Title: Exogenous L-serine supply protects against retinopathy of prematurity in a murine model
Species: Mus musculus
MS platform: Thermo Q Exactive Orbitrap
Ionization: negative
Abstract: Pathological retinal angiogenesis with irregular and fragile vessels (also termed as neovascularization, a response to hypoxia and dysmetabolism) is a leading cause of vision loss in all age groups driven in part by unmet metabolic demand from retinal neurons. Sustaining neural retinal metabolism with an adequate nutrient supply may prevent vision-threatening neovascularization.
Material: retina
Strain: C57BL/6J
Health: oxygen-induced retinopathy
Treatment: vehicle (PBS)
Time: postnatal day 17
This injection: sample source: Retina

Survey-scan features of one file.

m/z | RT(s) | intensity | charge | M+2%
162.0849 | 85 | 1.3e4 | - | -
248.1139 | 85 | 1.3e4 | - | -
123.0297 | 86 | 3.7e4 | - | -
201.0960 | 87 | 1.4e4 | - | -
256.1190 | 87 | 1.2e4 | - | -
265.1193 | 87 | 1.2e4 | - | -
111.0378 | 89 | 2.0e4 | - | -
83.0101 | 89 | 1.7e4 | - | -
132.0298 | 89 | 1.5e4 | - | -
183.0297 | 90 | 1.9e4 | - | -
126.0657 | 90 | 1.8e4 | - | -
242.1143 | 90 | 1.3e4 | - | -
232.1190 | 90 | 1.2e4 | - | -
209.0566 | 90 | 1.2e4 | - | -
110.0426 | 92 | 7.3e4 | - | -
110.0708 | 92 | 2.3e4 | - | -
203.0671 | 92 | 2.2e4 | - | -
204.0512 | 92 | 1.9e4 | - | -
273.1093 | 92 | 1.9e4 | - | -
245.0778 | 92 | 1.8e4 | - | -
180.0399 | 92 | 1.7e4 | - | -
143.0810 | 92 | 1.5e4 | - | -
216.0512 | 92 | 1.5e4 | - | -
206.1031 | 92 | 1.3e4 | - | -
78.3913 | 93 | 1.9e4 | - | -
103.0386 | 94 | 1.6e4 | - | -
247.0935 | 94 | 1.5e4 | - | -
234.9201 | 94 | 1.2e4 | - | -
147.0741 | 96 | 1.9e4 | - | -
281.1143 | 96 | 1.6e4 | - | -
134.0582 | 97 | 5.3e4 | - | -
88.4967 | 97 | 2.1e4 | - | -
120.0314 | 97 | 1.9e4 | - | -
251.9938 | 97 | 1.7e4 | - | -
205.0828 | 97 | 1.7e4 | - | -
294.1096 | 97 | 1.5e4 | - | -
69.9231 | 97 | 1.5e4 | - | -
323.1673 | 97 | 1.3e4 | - | -
271.1299 | 97 | 1.2e4 | - | -
271.0936 | 98 | 1.3e4 | - | -
226.0913 | 98 | 1.3e4 | - | -
166.0969 | 98 | 1.3e4 | - | -
238.0720 | 98 | 1.3e4 | - | -
207.0872 | 100 | 3.2e4 | - | -
270.1096 | 100 | 3.2e4 | - | -
129.0316 | 100 | 1.5e4 | - | -
239.0672 | 100 | 1.4e4 | - | -
305.1253 | 100 | 1.3e4 | - | -
280.1302 | 100 | 1.3e4 | - | -
202.0800 | 100 | 1.2e4 | - | -
107.0145 | 101 | 4.5e4 | - | -
188.0643 | 101 | 1.6e4 | - | -
280.0938 | 101 | 1.6e4 | - | -
232.1190 | 101 | 1.4e4 | - | -
258.0982 | 101 | 1.4e4 | - | -
134.0537 | 102 | 3.2e4 | - | -
85.0030 | 102 | 1.6e4 | - | -
221.1029 | 102 | 1.2e4 | - | -
221.0293 | 104 | 1.5e4 | - | -
828.3404 | 104 | 1.2e4 | - | -
107.0551 | 105 | 4.6e4 | - | -
96.0190 | 105 | 2.1e4 | - | -
103.0288 | 105 | 1.5e4 | - | -
337.1828 | 105 | 1.3e4 | - | -
254.2193 | 105 | 1.2e4 | - | -
78.9656 | 106 | 2.9e4 | - | -
78.3918 | 106 | 2.5e4 | - | -
165.0653 | 106 | 1.9e4 | - | -
134.9715 | 106 | 1.8e4 | - | -
115.5871 | 106 | 1.6e4 | - | -
83.0431 | 106 | 1.5e4 | - | -
906.2011 | 106 | 1.5e4 | - | -
203.8329 | 106 | 1.4e4 | - | -
107.0151 | 108 | 3.5e4 | - | -
244.0826 | 108 | 2.0e4 | - | -
309.1516 | 109 | 1.3e4 | - | -
157.3273 | 109 | 1.3e4 | - | -
134.0540 | 110 | 3.7e4 | - | -
82.9528 | 110 | 1.4e4 | - | -
93.0193 | 110 | 1.3e4 | - | -
277.0002 | 113 | 1.7e4 | - | -
158.0581 | 113 | 1.3e4 | - | -
575.2089 | 113 | 1.3e4 | - | -
222.0220 | 114 | 1.9e4 | - | -
109.0029 | 114 | 1.5e4 | - | -
94.9963 | 115 | 2.4e4 | - | -
206.1031 | 115 | 1.2e4 | - | -
139.0689 | 115 | 1.2e4 | - | -
88.4969 | 118 | 1.5e4 | - | -
83.0376 | 118 | 1.4e4 | - | -
133.9980 | 119 | 2.0e4 | - | -
210.9123 | 119 | 1.5e4 | - | -
309.1516 | 119 | 1.4e4 | - | -
233.9832 | 119 | 1.2e4 | - | -
195.9043 | 119 | 1.2e4 | - | -
194.8670 | 121 | 3.6e4 | - | -
341.1943 | 121 | 3.0e4 | - | -
94.9958 | 121 | 2.7e4 | - | -
117.9272 | 121 | 1.7e4 | - | -
124.0059 | 121 | 1.3e4 | - | -
